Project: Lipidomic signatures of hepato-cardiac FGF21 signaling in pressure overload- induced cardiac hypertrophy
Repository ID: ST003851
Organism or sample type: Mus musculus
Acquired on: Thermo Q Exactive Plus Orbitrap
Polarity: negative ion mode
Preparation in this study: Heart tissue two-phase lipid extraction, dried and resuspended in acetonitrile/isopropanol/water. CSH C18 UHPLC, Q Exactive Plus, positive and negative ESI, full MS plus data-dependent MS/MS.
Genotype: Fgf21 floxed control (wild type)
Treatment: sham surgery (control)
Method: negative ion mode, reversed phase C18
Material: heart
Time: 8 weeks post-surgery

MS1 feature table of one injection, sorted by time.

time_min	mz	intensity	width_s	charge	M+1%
10.10	338.8581	2.3e5	43	-	-
10.10	298.8673	8.3e4	45	-	-
10.10	860.5442	7.6e4	11	1	53
10.10	802.5777	7.4e4	11	-	-
10.11	841.6165	1.3e5	14	-	-
10.11	209.8798	7.9e4	48	-	-
10.11	203.8774	6.8e4	85	-	-
10.12	330.8576	3.0e5	44	-	-
10.12	230.9873	5.8e4	13	-	-
10.14	940.4869	1.1e5	9	-	-
10.15	892.4814	1.3e5	9	-	-
10.15	204.8781	1.1e5	54	-	-
10.15	307.0023	6.2e4	80	-	-
10.16	941.4851	1.8e5	11	1	63
10.16	302.8653	9.3e4	43	-	-
10.16	241.8252	8.2e4	39	-	-
10.16	205.0086	5.8e4	61	-	-
10.17	198.8636	2.1e5	43	-	-
10.17	206.9878	6.2e4	7	-	-
10.18	335.8568	2.9e5	41	-	-
10.18	178.8577	1.8e5	21	-	-
10.18	205.8770	1.3e5	52	-	-
10.18	161.9124	1.1e5	55	-	-
10.18	893.4845	9.4e4	9	-	-
10.18	301.8664	8.6e4	39	-	-
10.18	244.9038	5.8e4	18	-	-
10.20	201.8791	1.1e5	49	-	-
10.20	730.5401	1.1e5	18	1	56
10.20	176.8583	8.4e4	15	-	-
10.21	844.6099	3.7e5	12	1	55
10.21	247.8238	1.2e5	40	-	-
10.23	866.6290	1.4e5	12	1	57
10.24	304.8661	1.2e5	44	-	-
10.24	736.5720	6.5e4	8	-	-
10.27	337.8561	6.8e4	45	-	-
10.28	363.0093	5.8e4	13	-	-
10.30	207.8777	1.6e5	47	-	-
10.30	818.5329	9.5e4	11	1	59
10.33	219.0044	7.4e4	89	-	-
10.34	850.4707	2.2e5	11	1	59
10.34	176.8865	9.7e4	213	-	-
10.35	898.4762	1.2e5	10	-	-
10.35	368.9996	6.2e4	83	-	-
10.36	899.4747	2.8e5	12	1	58
10.36	156.9798	1.1e5	85	-	-
10.36	545.0255	6.3e4	69	-	-
10.41	746.6152	1.7e5	18	-	-
10.41	164.8879	1.5e5	61	-	-
10.41	730.6195	1.2e5	13	-	-
10.41	1142.8475	9.9e4	20	-	-
10.41	744.6005	8.7e4	14	-	-
10.41	451.0392	6.3e4	111	-	-
10.41	815.5622	6.3e4	22	-	-
10.41	511.0400	6.3e4	50	-	-
10.42	925.4904	1.7e5	11	1	69
10.42	729.6162	1.6e5	29	-	-
10.42	473.2829	1.5e5	19	1	33
10.42	951.5603	1.1e5	14	-	-
10.42	166.8900	6.6e4	31	-	-
10.43	830.6486	1.7e5	13	1	34
10.43	725.6425	1.5e5	19	1	53
10.43	421.0122	7.6e4	31	-	-
10.43	1027.8674	7.2e4	21	1	60
10.43	230.9878	6.7e4	7	-	-
10.44	843.5934	2.8e5	29	-	-
10.44	839.6195	2.1e5	24	-	-
10.44	917.6071	1.9e5	13	-	-
10.44	876.4866	1.5e5	12	1	59
10.44	161.8882	8.9e4	47	-	-
10.44	742.6329	8.7e4	19	-	-
10.44	775.5141	8.6e4	10	-	-
10.45	762.6009	2.6e5	21	-	-
10.45	952.5594	1.7e5	12	1	59
10.47	829.6452	3.0e5	15	-	-
10.47	163.8885	6.3e4	94	-	-
10.48	743.6113	1.8e5	11	1	59
10.48	924.4919	6.6e4	10	-	-
10.48	403.0215	5.8e4	48	-	-
10.49	820.6194	2.2e5	13	1	51
10.49	793.6005	1.0e5	14	1	47
10.50	743.5969	1.3e5	13	-	-
10.50	918.6100	1.0e5	14	-	-
10.50	230.9882	6.0e4	12	-	-
10.50	173.1001	5.9e4	31	-	-
10.51	861.5943	1.5e5	23	-	-
10.51	844.5943	1.5e5	16	-	-
10.51	763.6046	1.4e5	21	-	-
10.51	1141.8447	1.3e5	14	-	-
10.51	871.6170	8.0e4	13	1	54
10.51	591.0280	6.2e4	15	-	-
10.53	788.5612	2.3e5	14	1	52
10.53	160.8877	5.8e4	57	-	-
10.56	818.5717	3.5e5	17	1	51
10.56	802.5774	1.6e5	12	-	-
10.56	702.5456	1.1e5	14	1	36
10.56	321.0180	7.5e4	29	-	-
10.56	595.0226	5.9e4	33	-	-
10.58	187.0966	6.2e4	35	-	-
10.61	215.8453	6.9e4	27	-	-
10.63	217.8776	1.8e5	13	-	-
10.63	183.9162	1.7e5	23	-	-
10.63	304.8661	7.8e4	18	-	-
10.63	823.5829	7.2e4	30	-	-
10.63	955.5228	7.0e4	13	-	-
10.63	241.8252	6.4e4	15	-	-
10.63	219.8748	6.1e4	12	-	-
10.64	746.6135	7.5e4	13	-	-
10.64	485.0247	5.8e4	16	-	-
10.65	338.8581	1.4e5	17	-	-
10.66	201.8791	6.8e4	17	-	-
10.69	171.8842	9.9e4	16	-	-
10.69	794.5723	6.7e4	12	1	48
10.69	230.9880	5.9e4	5	-	-
10.70	333.8567	2.3e5	20	-	-
10.70	274.8960	6.4e4	19	-	-
10.71	198.9034	3.4e5	14	-	-
10.71	248.8257	2.4e5	20	-	-
10.71	227.9066	1.4e5	18	-	-
10.71	349.8171	7.3e4	20	-	-
10.71	240.9112	7.2e4	22	-	-
10.71	909.6438	6.6e4	10	-	-
10.71	511.0400	5.9e4	76	-	-
10.73	186.8870	2.6e5	213	-	-
10.73	334.8556	2.4e5	18	-	-
10.73	335.8567	1.5e5	18	-	-
10.73	247.8922	9.3e4	16	-	-
10.73	376.8363	8.0e4	13	-	-
10.73	358.8484	6.7e4	47	-	-
10.74	330.8576	1.8e5	19	-	-
10.79	729.5545	9.6e4	12	-	-
10.81	359.8461	1.2e5	26	-	-
10.81	305.0231	7.8e4	43	-	-
10.81	501.0364	7.3e4	85	-	-
10.81	349.0134	6.8e4	71	-	-
10.82	875.4733	1.1e5	13	-	-
10.82	228.9052	7.6e4	104	-	-
10.82	230.9880	6.1e4	7	-	-
10.82	303.0074	5.8e4	83	-	-
10.85	826.4707	7.7e4	14	1	56
10.87	946.5857	1.3e5	24	-	-
10.87	894.6241	7.0e4	13	-	-
10.87	823.6252	6.1e4	10	-	-
10.90	746.6155	1.2e5	17	-	-
10.90	772.5867	1.1e5	11	1	70
10.90	982.5391	9.8e4	20	-	-
10.91	756.5557	1.7e5	13	1	52
10.91	319.0025	5.9e4	114	-	-
10.91	631.0413	5.8e4	4	-	-
10.93	981.5383	1.8e5	20	-	-
10.93	772.5874	1.3e5	7	-	-
10.93	980.5392	1.1e5	22	-	-
10.93	264.9908	6.3e4	88	-	-
10.93	769.6234	6.1e4	8	-	-
10.93	421.0121	6.1e4	82	-	-
10.95	163.8865	1.9e5	205	-	-
10.95	342.8556	1.2e5	40	-	-
10.95	822.5806	1.2e5	17	-	-
10.95	780.5833	9.7e4	13	-	-
10.95	947.5886	9.2e4	19	-	-
10.95	726.6459	6.7e4	14	-	-
10.95	846.6354	5.9e4	9	-	-
10.96	849.5986	1.7e5	21	1	50
10.96	729.6162	1.4e5	19	-	-
10.98	779.5802	3.5e5	13	-	-
10.98	519.0269	7.2e4	20	-	-
10.98	212.9974	7.2e4	89	-	-
10.98	983.5402	5.8e4	7	-	-
10.98	589.0315	5.8e4	20	-	-
10.99	1233.7361	1.0e5	27	-	-
10.99	369.0362	6.9e4	37	-	-
10.99	764.5612	5.7e4	13	-	-
11.01	900.5961	7.6e4	21	1	61
11.03	543.0467	6.0e4	98	-	-
11.04	772.5880	9.2e4	9	-	-
11.04	463.0226	6.7e4	48	-	-
11.04	194.9878	6.3e4	117	-	-
11.06	178.8577	1.2e5	8	-	-
11.06	154.9913	7.1e4	36	-	-
11.06	224.9961	6.3e4	128	-	-
11.07	341.8578	8.1e4	63	-	-
11.07	245.0042	6.6e4	35	-	-
11.09	628.5360	1.0e5	10	-	-
11.12	1234.7392	7.0e4	35	-	-
11.13	627.5324	2.1e5	10	-	-
11.13	768.5559	1.0e5	11	1	48
11.15	724.5198	9.5e4	10	-	-
11.15	349.8171	9.2e4	118	-	-
11.15	298.9963	5.9e4	18	-	-
11.20	176.8582	6.0e4	15	-	-
11.21	174.8869	6.0e4	132	-	-
11.21	230.9880	5.8e4	5	-	-
11.23	572.4327	9.5e4	8	-	-
11.24	218.8773	1.4e5	115	-	-
11.26	882.6245	2.6e5	14	1	57
11.26	244.9036	7.5e4	5	-	-
11.26	395.0153	6.0e4	24	-	-
11.31	178.8577	1.1e5	15	-	-
11.36	176.8583	8.3e4	13	-	-
11.38	908.6402	9.2e4	20	1	51
11.39	802.5770	1.8e5	12	1	68
